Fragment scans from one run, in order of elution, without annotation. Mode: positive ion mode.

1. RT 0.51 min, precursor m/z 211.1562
0-20%: 86.0966 111.0919 138.1027 140.1183 152.1183 166.1339 167.1297 194.1286 | 20-100%: 126.1027 211.1573

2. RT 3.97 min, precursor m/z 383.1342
20-100%: 259.0966 273.1132 301.1434 319.1197 337.1297 347.1145 351.1166 365.1206 366.1620 383.1288

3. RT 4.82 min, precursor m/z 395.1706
20-100%: 285.1491 313.1440 331.1210 331.1511 349.1284 359.1505 363.1543 377.1252 377.1668 395.1739

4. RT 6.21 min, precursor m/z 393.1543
0-20%: 241.1225 283.1315 297.1476 301.1420 315.1576 329.1727 357.1692 | 20-100%: 375.1405 375.1829 393.1496

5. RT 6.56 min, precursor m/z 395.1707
20-100%: 107.0859 171.1168 243.1384 257.1171 271.1331 299.1277 317.1389 331.1548 377.1577 395.1663

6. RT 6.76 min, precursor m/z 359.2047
0-20%: 95.0859 105.0701 119.0858 133.1013 161.0969 217.0869 225.1277 253.1229 310.1357 | 20-100%: 359.2030

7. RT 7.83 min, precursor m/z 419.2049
20-100%: 95.0493 107.0858 119.0858 121.0650 121.1013 135.0809 147.0809 157.1015 387.1802 401.1963

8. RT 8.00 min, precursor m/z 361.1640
0-20%: 129.0186 213.1280 227.1437 241.1231 283.1699 301.1440 315.1583 343.1541 343.1911 | 20-100%: 361.1628

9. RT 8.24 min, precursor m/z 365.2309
0-20%: 89.0600 95.0858 107.0859 195.1223 287.1640 315.1588 329.1747 333.1692 347.1858 | 20-100%: 365.2310

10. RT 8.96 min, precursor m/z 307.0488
20-100%: 261.2327 289.2274

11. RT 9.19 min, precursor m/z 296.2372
0-20%: 149.0236 150.0270 279.1599 | 20-100%: 296.2373

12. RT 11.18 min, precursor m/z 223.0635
0-20%: 163.1118 209.0149 | 20-100%: 117.0546 149.0234 223.0637

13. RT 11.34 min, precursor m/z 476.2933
20-100%: 291.0782 347.1416 403.2042 459.2667

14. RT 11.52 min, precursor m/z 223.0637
0-20%: 103.9425 221.1076 | 20-100%: 117.0550 140.9621 223.0649

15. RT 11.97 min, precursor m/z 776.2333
20-100%: 91.0575 167.0557 223.0642 225.0434 285.0099 299.0618 355.0706 359.0293 371.1020 429.0894

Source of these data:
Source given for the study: environmental samples
MS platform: Q Exactive
Preparation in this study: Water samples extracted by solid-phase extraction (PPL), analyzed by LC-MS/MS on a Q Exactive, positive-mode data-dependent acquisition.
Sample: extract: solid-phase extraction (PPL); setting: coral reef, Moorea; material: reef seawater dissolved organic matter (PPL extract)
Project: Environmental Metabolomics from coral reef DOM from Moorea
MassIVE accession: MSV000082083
